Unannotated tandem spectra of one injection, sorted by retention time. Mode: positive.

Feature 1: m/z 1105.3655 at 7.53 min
(177.0524 280) / (179.0704 134) / (195.0663 614) / (197.0799 371) / (341.1268 123) / (373.1292 238) / (389.1183 110) / (391.1399 1000) / (392.1420 266) / (553.1913 246).

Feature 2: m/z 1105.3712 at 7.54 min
(177.0555 245) / (179.0696 151) / (195.0650 551) / (197.0810 368) / (341.1240 146) / (373.1282 229) / (389.1222 98) / (391.1403 1000) / (392.1396 229) / (553.1923 185).

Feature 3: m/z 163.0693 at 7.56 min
(77.0367 229) / (89.0370 169) / (103.0538 1000) / (104.0552 205) / (107.0798 69) / (115.0547 49) / (117.0352 109) / (131.0524 116) / (135.0433 63).

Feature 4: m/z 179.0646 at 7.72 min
(77.0389 252) / (79.0542 470) / (89.0401 349) / (91.0536 356) / (103.0550 328) / (105.0704 1000) / (117.0318 204) / (133.0665 314) / (138.0311 246) / (161.0591 542).

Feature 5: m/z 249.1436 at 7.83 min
(67.0539 85) / (77.0360 84) / (79.0540 88) / (81.0704 96) / (83.0493 1000) / (91.0542 154) / (93.0695 187) / (105.0687 100) / (111.0438 161) / (119.0868 181).

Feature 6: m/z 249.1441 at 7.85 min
(67.0533 84) / (79.0531 112) / (83.0493 1000) / (91.0542 100) / (93.0694 157) / (95.0481 100) / (105.0701 138) / (111.0425 209) / (119.0867 156) / (147.0773 97).

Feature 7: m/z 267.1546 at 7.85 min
(83.0492 1000) / (91.0539 259) / (93.0694 384) / (95.0492 410) / (111.0421 208) / (119.0855 502) / (147.0786 467) / (165.0917 207) / (175.0765 371) / (193.0867 312).

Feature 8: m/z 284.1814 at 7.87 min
(83.0491 1000) / (93.0693 257) / (95.0504 194) / (111.0433 113) / (119.0859 219) / (147.0804 297) / (165.0926 107) / (175.0770 259) / (193.0859 385) / (211.0956 188).

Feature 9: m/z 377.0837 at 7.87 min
(177.0521 25) / (288.0669 68) / (316.0554 69) / (344.0515 109) / (345.0623 51) / (347.0385 50) / (362.0687 308) / (363.0701 47) / (377.0844 1000).

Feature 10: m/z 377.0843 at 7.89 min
(289.0556 28) / (316.0559 89) / (319.0476 28) / (344.0534 126) / (345.0610 33) / (347.0475 30) / (361.0613 37) / (362.0655 263) / (363.0677 58) / (377.0871 1000).

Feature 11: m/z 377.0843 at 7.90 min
(288.0626 33) / (316.0529 133) / (317.0620 16) / (344.0536 132) / (345.0374 17) / (345.0763 25) / (347.0392 43) / (362.0634 245) / (363.0685 52) / (377.0860 1000).

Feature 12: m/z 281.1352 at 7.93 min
(83.0479 1000) / (84.0527 113) / (93.0711 89) / (95.0460 105) / (107.0815 81) / (119.0807 112) / (137.0983 52) / (147.0782 92) / (165.1002 74) / (193.0831 180).

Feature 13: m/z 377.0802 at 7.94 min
(149.0587 135) / (201.0912 152) / (288.0737 177) / (288.1001 213) / (316.0651 210) / (317.0627 161) / (344.0539 423) / (345.0570 161) / (362.0679 1000) / (363.0692 243).

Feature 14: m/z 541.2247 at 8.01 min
(93.0705 73) / (121.1009 191) / (149.0597 275) / (149.0933 101) / (167.0701 83) / (167.1068 260) / (177.0547 1000) / (178.0595 93) / (195.0662 388) / (343.1513 159).

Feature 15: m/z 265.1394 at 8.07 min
(83.0485 1000) / (91.0567 110) / (93.0694 126) / (97.0287 168) / (107.0852 102) / (111.0438 123) / (131.0869 101) / (139.0338 105) / (149.0595 205) / (149.0968 134).

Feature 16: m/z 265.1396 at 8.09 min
(83.0492 1000) / (91.0533 159) / (93.0703 143) / (97.0267 228) / (107.0828 176) / (121.0634 158) / (135.0787 143) / (145.0623 138) / (149.0591 369) / (149.0963 316).

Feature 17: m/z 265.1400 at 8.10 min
(83.0485 1000) / (93.0694 120) / (97.0287 110) / (107.0838 169) / (117.0686 100) / (135.0826 124) / (145.0647 93) / (149.0599 184) / (149.0968 240) / (163.0752 116).

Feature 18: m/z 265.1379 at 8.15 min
(67.0542 106) / (83.0489 1000) / (91.0543 173) / (105.0756 115) / (107.0844 204) / (111.0436 113) / (117.0698 132) / (149.0600 250) / (149.0963 224) / (163.0766 130).

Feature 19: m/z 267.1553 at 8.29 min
(83.0488 392) / (91.0554 388) / (93.0705 837) / (95.0492 702) / (105.0703 396) / (107.0855 360) / (119.0855 1000) / (147.0820 758) / (165.0907 368) / (193.0846 406).

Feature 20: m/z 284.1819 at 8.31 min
(83.0488 334) / (93.0694 745) / (95.0476 376) / (105.0702 511) / (119.0849 1000) / (147.0808 746) / (149.0940 409) / (165.0902 471) / (193.0856 633) / (211.0985 336).

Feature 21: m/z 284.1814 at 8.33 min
(83.0487 326) / (93.0696 661) / (95.0502 268) / (105.0702 353) / (119.0857 1000) / (147.0800 749) / (149.0957 267) / (165.0912 349) / (193.0855 692) / (211.0947 402).

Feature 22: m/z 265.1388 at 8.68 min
(83.0496 638) / (91.0563 154) / (93.0678 119) / (107.0841 375) / (109.1006 118) / (111.0414 117) / (119.0881 139) / (121.1066 135) / (131.0832 132) / (149.0965 1000).

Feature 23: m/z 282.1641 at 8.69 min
(83.0492 776) / (93.0689 174) / (107.0869 137) / (119.0847 122) / (135.0864 111) / (147.0810 121) / (149.0961 1000) / (175.0784 142) / (247.1387 243) / (270.0533 140).

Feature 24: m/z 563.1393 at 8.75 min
(83.0837 31) / (177.0494 59) / (315.0871 1000) / (315.1765 54) / (316.0898 214) / (563.1469 108).

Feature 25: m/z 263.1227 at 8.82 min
(67.0539 115) / (79.0519 124) / (83.0483 1000) / (91.0556 124) / (93.0727 140) / (95.0475 109) / (95.0844 167) / (105.0696 280) / (133.0627 107) / (161.0582 392).

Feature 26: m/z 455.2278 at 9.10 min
(85.0250 112) / (101.0200 155) / (107.0851 156) / (119.0830 152) / (147.0828 183) / (165.0900 1000) / (166.0933 125) / (183.1022 180) / (193.0835 195) / (274.1911 104).

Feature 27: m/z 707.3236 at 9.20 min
(149.0964 898) / (167.1051 785) / (177.0561 409) / (195.0606 432) / (293.1325 184) / (311.1497 1000) / (312.1528 266) / (329.1602 413) / (330.1649 125) / (343.1534 170).

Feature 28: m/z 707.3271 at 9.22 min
(149.0972 874) / (150.0997 137) / (167.1054 699) / (177.0552 386) / (195.0640 269) / (311.1464 1000) / (312.1479 208) / (329.1584 406) / (330.1657 104) / (343.1513 265).

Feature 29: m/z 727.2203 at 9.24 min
(149.0992 37) / (177.0539 1000) / (178.0564 114) / (179.0585 30) / (195.0654 73) / (247.0522 30) / (321.0859 41) / (339.1072 217).

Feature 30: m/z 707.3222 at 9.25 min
(149.0976 603) / (150.0974 117) / (167.1071 595) / (177.0555 403) / (195.0672 250) / (311.1490 1000) / (312.1482 191) / (312.1889 115) / (329.1569 361) / (343.1497 146).

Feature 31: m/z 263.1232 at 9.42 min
(67.0537 219) / (83.0488 949) / (95.0864 412) / (97.0297 364) / (105.0697 351) / (107.0860 171) / (111.0445 1000) / (123.0448 171) / (123.0803 189) / (133.0633 334).

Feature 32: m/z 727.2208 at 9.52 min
(145.0397 34) / (177.0543 1000) / (178.0567 124) / (195.0663 33) / (339.1063 165).

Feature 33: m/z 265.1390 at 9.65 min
(77.0363 72) / (79.0535 364) / (81.0690 159) / (83.0489 1000) / (93.0686 226) / (95.0829 77) / (121.0630 233) / (125.0634 189) / (149.0546 123) / (167.0722 364).

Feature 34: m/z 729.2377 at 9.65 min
(177.0543 1000) / (178.0581 98) / (179.0672 109) / (195.0651 43) / (339.1065 146) / (340.1065 36).

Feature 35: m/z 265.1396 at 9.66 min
(77.0378 59) / (79.0542 271) / (81.0696 82) / (83.0480 1000) / (93.0688 157) / (107.0494 89) / (121.0642 296) / (125.0580 194) / (149.0607 165) / (167.0696 424).

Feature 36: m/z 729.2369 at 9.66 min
(177.0542 1000) / (178.0557 116) / (179.0690 133) / (195.0673 50) / (339.1102 183).

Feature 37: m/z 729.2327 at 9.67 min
(177.0544 1000) / (178.0585 101) / (179.0703 110) / (195.0628 41) / (321.0994 38) / (339.1065 153) / (340.1110 42).

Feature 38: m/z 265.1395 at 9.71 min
(79.0532 210) / (83.0483 1000) / (84.0544 104) / (93.0685 172) / (97.0281 64) / (107.0476 73) / (121.0648 267) / (125.0588 216) / (149.0593 149) / (167.0693 303).

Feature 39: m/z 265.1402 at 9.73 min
(79.0544 95) / (83.0487 1000) / (93.0709 146) / (97.0310 100) / (107.0472 102) / (121.0628 203) / (125.0595 195) / (135.0840 113) / (149.0567 123) / (167.0668 214).

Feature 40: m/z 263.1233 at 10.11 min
(67.0535 76) / (83.0483 1000) / (91.0542 81) / (95.0855 418) / (97.0303 130) / (105.0665 171) / (111.0444 346) / (123.0801 86) / (147.0751 84) / (149.0984 100).

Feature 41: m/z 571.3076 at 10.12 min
(121.1022 82) / (123.1151 82) / (149.1292 87) / (175.1495 111) / (203.1383 91) / (269.2299 142) / (270.2387 85) / (287.2398 232) / (305.2466 1000) / (306.2550 162).

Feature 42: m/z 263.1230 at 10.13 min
(67.0530 122) / (83.0484 1000) / (95.0844 393) / (97.0271 102) / (105.0703 132) / (107.0846 82) / (111.0434 152) / (133.0652 111) / (135.0801 85) / (161.0578 97).

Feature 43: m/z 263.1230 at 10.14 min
(67.0515 64) / (69.0317 94) / (83.0493 1000) / (93.0698 114) / (95.0854 267) / (97.0270 132) / (105.0691 136) / (111.0434 201) / (123.0792 88) / (133.0632 77).

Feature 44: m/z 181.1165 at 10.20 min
(79.0525 460) / (91.0554 426) / (93.0710 621) / (95.0864 347) / (105.0722 205) / (107.0853 1000) / (119.0844 204) / (121.1004 631) / (135.1169 621) / (163.1110 214).

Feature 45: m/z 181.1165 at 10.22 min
(79.0538 519) / (81.0706 238) / (91.0549 395) / (93.0707 961) / (95.0855 315) / (105.0689 295) / (107.0853 1000) / (121.1005 800) / (135.1166 621) / (163.1109 266).

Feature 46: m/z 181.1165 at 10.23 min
(77.0388 213) / (79.0539 472) / (91.0540 328) / (93.0705 707) / (95.0848 312) / (105.0706 284) / (107.0862 1000) / (121.1020 303) / (135.1155 778) / (145.1031 250).

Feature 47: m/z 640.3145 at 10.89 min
(99.0433 1000) / (99.0808 43) / (100.0473 113) / (171.0678 115) / (419.1747 45).

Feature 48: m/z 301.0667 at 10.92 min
(137.0243 159) / (153.0185 486) / (166.9970 196) / (223.0387 1000) / (225.0527 182) / (241.0465 167) / (255.0664 796) / (256.0720 202) / (269.0431 265) / (283.0621 601).

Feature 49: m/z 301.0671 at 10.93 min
(153.0185 432) / (166.9974 124) / (223.0388 986) / (224.0436 151) / (225.0536 178) / (241.0475 159) / (255.0640 1000) / (256.0678 162) / (269.0450 406) / (283.0600 600).

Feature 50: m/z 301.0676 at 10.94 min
(153.0179 405) / (223.0405 1000) / (224.0418 163) / (225.0547 165) / (241.0488 136) / (255.0649 964) / (256.0681 168) / (269.0452 376) / (283.0602 606) / (284.0636 99).

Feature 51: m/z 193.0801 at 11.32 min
(65.0390 303) / (67.0551 875) / (77.0371 361) / (79.0535 666) / (91.0548 1000) / (93.0700 248) / (95.0479 490) / (95.0851 279) / (105.0690 453) / (119.0839 354).

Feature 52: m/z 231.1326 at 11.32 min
(83.0492 1000) / (84.0518 103) / (93.0741 100) / (105.0687 94) / (119.0837 196) / (129.0697 98) / (143.0882 112) / (145.1018 106) / (147.0785 189) / (157.1011 112).

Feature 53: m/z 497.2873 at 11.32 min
(83.0488 1000) / (84.0523 44) / (149.0962 37) / (193.0865 219) / (211.0952 72) / (231.1375 61) / (249.1470 112).

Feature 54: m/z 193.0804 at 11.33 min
(67.0546 927) / (77.0379 434) / (79.0543 562) / (81.0687 361) / (91.0551 1000) / (93.0712 349) / (95.0483 410) / (95.0854 182) / (105.0695 278) / (119.0843 400).

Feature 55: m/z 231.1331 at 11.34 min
(83.0482 1000) / (84.0510 62) / (91.0518 128) / (105.0692 67) / (119.0852 184) / (131.0838 76) / (143.0855 88) / (145.1001 104) / (147.0795 214) / (185.1272 69).

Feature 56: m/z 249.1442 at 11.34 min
(67.0538 63) / (83.0488 1000) / (84.0526 48) / (91.0544 61) / (93.0697 64) / (95.0491 65) / (105.0699 73) / (111.0439 182) / (119.0853 108) / (147.0800 68).

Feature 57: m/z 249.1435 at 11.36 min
(67.0540 71) / (83.0487 1000) / (91.0541 67) / (93.0698 72) / (95.0490 75) / (105.0696 84) / (111.0439 216) / (119.0851 123) / (147.0802 73) / (149.0959 51).

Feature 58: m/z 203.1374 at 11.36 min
(83.0464 333) / (91.0530 371) / (95.0853 175) / (105.0697 1000) / (117.0692 206) / (119.0868 664) / (131.0845 205) / (133.1010 327) / (143.0846 190) / (147.0778 194).

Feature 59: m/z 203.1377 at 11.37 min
(83.0473 237) / (91.0526 360) / (93.0681 244) / (95.0861 158) / (105.0697 1000) / (107.0859 161) / (119.0845 352) / (133.1008 481) / (142.0776 179) / (147.0783 242).

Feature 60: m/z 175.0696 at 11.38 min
(68.9956 144) / (79.0543 123) / (91.0546 1000) / (105.0701 423) / (117.0670 207) / (117.0902 73) / (119.0846 407) / (128.0609 118) / (132.0532 101) / (133.1006 106).

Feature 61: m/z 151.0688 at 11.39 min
(77.0394 367) / (78.0411 90) / (79.0542 385) / (91.0544 430) / (92.0588 139) / (93.0693 131) / (103.0544 103) / (105.0701 415) / (121.0646 1000) / (122.0678 174).

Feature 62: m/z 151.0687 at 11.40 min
(67.0546 219) / (77.0379 406) / (79.0541 398) / (91.0530 841) / (93.0691 446) / (95.0857 195) / (103.0556 140) / (105.0709 422) / (121.0644 1000) / (122.0659 349).

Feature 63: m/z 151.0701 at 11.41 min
(65.0383 112) / (67.0529 141) / (77.0375 291) / (79.0553 388) / (91.0541 668) / (93.0697 216) / (103.0520 165) / (105.0702 364) / (121.0638 1000) / (122.0681 155).

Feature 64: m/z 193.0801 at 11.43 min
(65.0381 257) / (67.0541 973) / (77.0378 381) / (79.0546 392) / (91.0549 1000) / (93.0690 348) / (95.0497 522) / (95.0866 233) / (105.0682 236) / (119.0870 380).

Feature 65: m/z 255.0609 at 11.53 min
(95.0940 126) / (103.0548 145) / (129.0303 207) / (153.0181 1000).

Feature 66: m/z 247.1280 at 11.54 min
(67.0536 60) / (83.0494 1000) / (91.0548 46) / (93.0701 85) / (95.0486 84) / (105.0710 70) / (111.0437 204) / (119.0856 122) / (147.0801 85) / (149.0956 60).

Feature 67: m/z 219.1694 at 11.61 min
(69.0690 575) / (91.0530 575) / (93.0692 535) / (105.0703 896) / (107.0856 376) / (119.0855 1000) / (131.0859 603) / (133.1002 566) / (145.0980 416) / (159.1176 375).

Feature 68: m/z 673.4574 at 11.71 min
(301.2125 111) / (302.2169 68) / (319.2275 267) / (319.2896 70) / (337.2368 1000) / (338.2422 238) / (339.2398 51).

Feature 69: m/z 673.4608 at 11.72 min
(301.2153 123) / (319.2265 259) / (320.2301 57) / (337.2370 1000) / (338.2420 202).

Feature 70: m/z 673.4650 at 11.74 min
(273.2194 32) / (283.2064 32) / (301.2134 146) / (319.2259 239) / (320.2313 47) / (337.2369 1000) / (338.2414 166).

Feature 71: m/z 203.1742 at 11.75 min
(79.0533 161) / (81.0683 177) / (91.0537 226) / (95.0836 260) / (105.0706 1000) / (107.0848 163) / (119.0852 481) / (133.1010 682) / (147.1182 350) / (161.1308 184).

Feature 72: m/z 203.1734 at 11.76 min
(81.0687 236) / (91.0549 188) / (93.0701 235) / (95.0866 226) / (105.0697 1000) / (107.0869 130) / (109.1039 210) / (119.0863 519) / (133.1010 589) / (147.1153 562).

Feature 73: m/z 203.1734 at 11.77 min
(79.0548 169) / (81.0695 277) / (91.0545 253) / (93.0697 178) / (95.0836 261) / (105.0695 1000) / (107.0835 257) / (119.0856 588) / (133.1007 791) / (147.1160 437).

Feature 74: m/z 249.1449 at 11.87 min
(67.0547 118) / (83.0486 1000) / (91.0515 97) / (93.0682 83) / (95.0857 81) / (105.0698 97) / (111.0435 170) / (119.0856 88) / (147.0807 91) / (151.0746 68).

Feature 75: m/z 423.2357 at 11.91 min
(81.0702 618) / (95.0854 779) / (107.0870 1000) / (119.0852 750) / (133.1010 819) / (147.1166 667) / (159.1148 610) / (265.1934 652) / (283.2040 724) / (301.2160 965).

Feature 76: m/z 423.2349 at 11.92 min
(95.0866 702) / (105.0690 651) / (107.0848 1000) / (121.1031 675) / (131.0861 587) / (133.0999 611) / (145.1012 639) / (147.1161 561) / (283.2060 748) / (301.2160 971).

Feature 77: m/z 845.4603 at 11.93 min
(255.2088 58) / (265.1920 72) / (283.2059 178) / (301.2157 1000) / (302.2193 190) / (319.2211 54) / (405.2265 672) / (406.2272 162) / (423.2374 293) / (424.2335 57).

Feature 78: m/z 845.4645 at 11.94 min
(255.2095 90) / (283.2054 216) / (283.2539 72) / (284.2080 76) / (301.2154 1000) / (302.2206 255) / (405.2259 554) / (406.2240 148) / (423.2357 265) / (424.2498 76).

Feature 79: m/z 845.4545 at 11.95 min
(255.2106 71) / (265.1941 59) / (283.2047 234) / (301.2163 1000) / (302.2177 198) / (319.2343 61) / (405.2248 591) / (406.2338 160) / (423.2340 185) / (424.2413 76).

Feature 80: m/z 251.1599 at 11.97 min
(83.0490 1000) / (84.0530 119) / (85.0654 168) / (91.0537 106) / (93.0700 129) / (105.0695 152) / (107.0868 137) / (111.0448 214) / (119.0863 138) / (133.1018 130).

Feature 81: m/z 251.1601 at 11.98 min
(79.0533 137) / (81.0681 190) / (83.0489 1000) / (84.0511 125) / (85.0642 368) / (93.0688 114) / (105.0704 176) / (107.0877 118) / (111.0441 342) / (149.0959 143).

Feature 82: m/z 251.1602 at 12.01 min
(67.0566 273) / (79.0535 482) / (81.0680 278) / (83.0500 1000) / (85.0647 930) / (93.0705 738) / (107.0858 532) / (111.0446 844) / (121.1008 590) / (149.0956 605).

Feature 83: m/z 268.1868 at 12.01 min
(57.0686 141) / (81.0687 153) / (83.0493 406) / (85.0639 1000) / (93.0709 210) / (107.0848 165) / (111.0452 230) / (121.0991 246) / (149.0953 352) / (167.1079 267).

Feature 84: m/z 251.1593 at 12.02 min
(79.0534 364) / (83.0483 1000) / (85.0648 605) / (93.0694 680) / (95.0837 224) / (105.0699 264) / (107.0852 390) / (111.0443 651) / (121.1009 456) / (149.0951 610).

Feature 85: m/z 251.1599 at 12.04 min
(79.0540 280) / (81.0693 188) / (83.0490 1000) / (85.0652 289) / (93.0700 452) / (105.0696 217) / (107.0854 386) / (111.0440 467) / (121.1011 355) / (149.0956 479).

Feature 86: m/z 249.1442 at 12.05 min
(79.0546 104) / (81.0694 100) / (83.0491 1000) / (91.0545 91) / (93.0694 159) / (105.0706 130) / (107.0854 120) / (111.0445 227) / (119.0852 148) / (149.0960 163).

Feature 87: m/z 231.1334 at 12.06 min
(83.0481 1000) / (91.0569 146) / (105.0715 150) / (119.0854 149) / (129.0717 137) / (131.0842 113) / (143.0866 91) / (145.1050 88) / (147.0796 98) / (170.1092 91).

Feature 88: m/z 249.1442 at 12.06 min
(67.0541 71) / (79.0537 70) / (83.0487 1000) / (91.0539 86) / (93.0699 114) / (105.0693 105) / (111.0437 200) / (119.0855 118) / (147.0804 81) / (149.0961 94).

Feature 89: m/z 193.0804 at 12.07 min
(67.0545 586) / (69.0332 173) / (77.0382 342) / (79.0541 467) / (81.0329 170) / (91.0540 1000) / (93.0701 354) / (95.0493 335) / (95.0838 188) / (119.0858 452).

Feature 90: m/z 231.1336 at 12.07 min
(83.0488 1000) / (84.0508 85) / (91.0526 132) / (105.0703 106) / (119.0847 240) / (131.0833 125) / (143.0895 58) / (147.0858 97) / (157.0961 92) / (171.1147 62).

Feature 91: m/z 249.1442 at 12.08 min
(67.0538 65) / (83.0489 1000) / (91.0546 76) / (93.0701 91) / (95.0485 63) / (105.0701 90) / (111.0442 200) / (119.0851 120) / (147.0800 86) / (149.0959 77).

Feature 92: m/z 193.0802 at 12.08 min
(67.0536 681) / (77.0380 389) / (79.0546 431) / (81.0695 198) / (91.0547 1000) / (93.0704 321) / (95.0488 358) / (95.0856 178) / (105.0699 338) / (119.0856 466).

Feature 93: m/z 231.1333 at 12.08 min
(83.0488 1000) / (91.0546 92) / (105.0689 84) / (119.0861 200) / (131.0870 66) / (143.0887 80) / (147.0849 128) / (157.1011 81) / (171.1148 64) / (185.1305 114).

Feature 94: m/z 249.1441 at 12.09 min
(67.0538 71) / (83.0489 1000) / (91.0544 72) / (93.0700 78) / (95.0491 59) / (105.0694 86) / (111.0439 190) / (119.0858 116) / (147.0806 81) / (149.0966 69).

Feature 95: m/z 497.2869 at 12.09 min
(83.0490 1000) / (121.1010 70) / (147.0802 92) / (149.0960 144) / (193.0857 806) / (194.0896 86) / (203.1428 91) / (211.0968 216) / (231.1375 226) / (249.1483 204).

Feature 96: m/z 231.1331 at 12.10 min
(83.0491 1000) / (84.0544 53) / (91.0559 86) / (105.0682 99) / (119.0849 225) / (143.0873 64) / (145.0986 109) / (147.0779 152) / (157.1045 70) / (185.1275 77).

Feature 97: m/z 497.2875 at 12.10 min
(83.0489 1000) / (121.1008 73) / (147.0798 102) / (149.0955 142) / (193.0859 796) / (194.0891 89) / (203.1427 87) / (211.0962 236) / (231.1373 229) / (249.1484 215).

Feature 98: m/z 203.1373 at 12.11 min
(67.0523 196) / (79.0530 195) / (91.0555 294) / (93.0711 181) / (105.0705 1000) / (119.0865 463) / (131.0811 229) / (133.1005 473) / (147.0779 302) / (147.1167 205).

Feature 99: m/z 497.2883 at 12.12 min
(83.0488 1000) / (121.1005 80) / (147.0802 88) / (149.0957 156) / (193.0858 805) / (194.0883 92) / (203.1427 90) / (211.0959 230) / (231.1369 233) / (249.1480 214).

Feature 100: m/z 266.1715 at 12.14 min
(83.0488 1000) / (84.0518 46) / (93.0703 61) / (105.0714 53) / (111.0439 214) / (119.0850 104) / (147.0800 95) / (149.0984 70) / (151.0733 47) / (193.0858 48).

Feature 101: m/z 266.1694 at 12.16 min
(83.0491 1000) / (84.0506 59) / (93.0698 86) / (95.0505 52) / (105.0708 68) / (107.0852 61) / (111.0435 210) / (119.0867 85) / (147.0806 120) / (193.0851 50).

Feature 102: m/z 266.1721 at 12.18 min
(83.0486 1000) / (93.0685 63) / (95.0480 52) / (105.0685 68) / (107.0876 45) / (111.0433 155) / (119.0858 138) / (147.0802 89) / (149.0957 78) / (151.0765 51).

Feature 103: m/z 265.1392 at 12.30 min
(67.0526 81) / (83.0486 1000) / (93.0656 66) / (105.0714 84) / (107.0849 57) / (111.0450 106) / (119.0859 133) / (121.1018 60) / (147.0797 157) / (149.0964 127).

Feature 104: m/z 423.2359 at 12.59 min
(81.0691 326) / (95.0853 358) / (107.0860 320) / (109.1013 331) / (123.1159 516) / (185.1371 312) / (199.1486 301) / (255.2102 558) / (283.2037 412) / (301.2153 1000).

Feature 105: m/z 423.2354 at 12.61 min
(81.0686 362) / (95.0852 388) / (109.1006 366) / (121.1012 299) / (123.1153 379) / (145.0986 332) / (185.1307 344) / (199.1473 343) / (255.2121 539) / (301.2158 1000).

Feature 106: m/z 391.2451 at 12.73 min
(81.0685 908) / (93.0709 793) / (95.0851 1000) / (107.0848 872) / (109.1013 989) / (121.1008 796) / (133.0998 670) / (145.1008 778) / (213.1649 712) / (269.2264 827).

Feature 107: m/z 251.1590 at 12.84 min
(79.0525 379) / (83.0482 615) / (85.0636 472) / (93.0692 926) / (97.0654 380) / (105.0702 371) / (107.0841 291) / (111.0436 710) / (121.1002 584) / (149.0951 1000).

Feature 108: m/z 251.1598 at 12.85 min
(79.0542 550) / (83.0490 432) / (85.0640 556) / (93.0702 774) / (97.0644 418) / (105.0699 501) / (111.0452 774) / (121.0638 372) / (121.1023 516) / (149.0957 1000).

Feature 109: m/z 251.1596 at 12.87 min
(79.0549 382) / (85.0646 538) / (93.0695 795) / (97.0650 497) / (105.0696 486) / (111.0442 810) / (121.0643 415) / (121.1005 519) / (131.0844 336) / (149.0961 1000).

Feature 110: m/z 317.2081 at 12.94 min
(175.0769 97) / (181.1219 55) / (201.0856 89) / (211.1078 75) / (217.1271 86) / (229.1214 1000) / (230.1286 172) / (243.1450 86) / (299.1960 368) / (300.2035 103).

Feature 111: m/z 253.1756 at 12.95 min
(67.0537 311) / (79.0541 396) / (81.0698 455) / (85.0647 747) / (93.0703 538) / (105.0696 265) / (107.0858 1000) / (111.0440 317) / (135.0810 523) / (149.0944 378).

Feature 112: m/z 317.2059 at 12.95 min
(175.0755 72) / (211.1054 53) / (215.1043 44) / (216.1148 46) / (217.1268 93) / (229.1213 1000) / (230.1249 142) / (243.1349 119) / (299.1956 157) / (300.2045 52).

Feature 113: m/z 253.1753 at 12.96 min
(67.0540 174) / (79.0539 327) / (81.0688 368) / (85.0649 679) / (91.0532 237) / (93.0709 418) / (105.0686 288) / (107.0857 1000) / (109.0999 157) / (135.0798 372).

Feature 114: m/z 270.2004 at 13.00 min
(79.0539 109) / (85.0647 1000) / (93.0708 115) / (107.0862 355) / (108.0866 126) / (123.1173 120) / (133.0987 121) / (135.0798 414) / (153.0900 142) / (253.1825 155).

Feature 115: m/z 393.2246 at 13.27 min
(95.0486 727) / (119.0868 289) / (133.0992 526) / (175.1492 413) / (191.1432 1000) / (201.1263 772) / (219.1366 972) / (255.1571 295) / (297.1686 831) / (376.2598 902).

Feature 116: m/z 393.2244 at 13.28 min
(95.0502 614) / (133.1013 315) / (175.1478 258) / (191.1423 1000) / (201.1276 688) / (219.1361 624) / (251.1622 287) / (255.1581 258) / (297.1699 638) / (376.2601 855).

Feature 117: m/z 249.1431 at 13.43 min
(67.0531 349) / (79.0528 492) / (83.0479 1000) / (91.0532 464) / (93.0692 630) / (95.0854 707) / (105.0695 727) / (107.0847 509) / (119.0865 613) / (121.1014 342).

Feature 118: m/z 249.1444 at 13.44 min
(67.0549 325) / (69.0691 427) / (83.0494 582) / (91.0545 551) / (93.0690 1000) / (95.0854 789) / (105.0702 646) / (107.0846 489) / (119.0851 616) / (121.1027 414).

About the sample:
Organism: Eremophila platycalyx
Instrument: micrOTOF-Q II
Phylogenetic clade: h11
Material: leaf extract
Setting: eremean
Title: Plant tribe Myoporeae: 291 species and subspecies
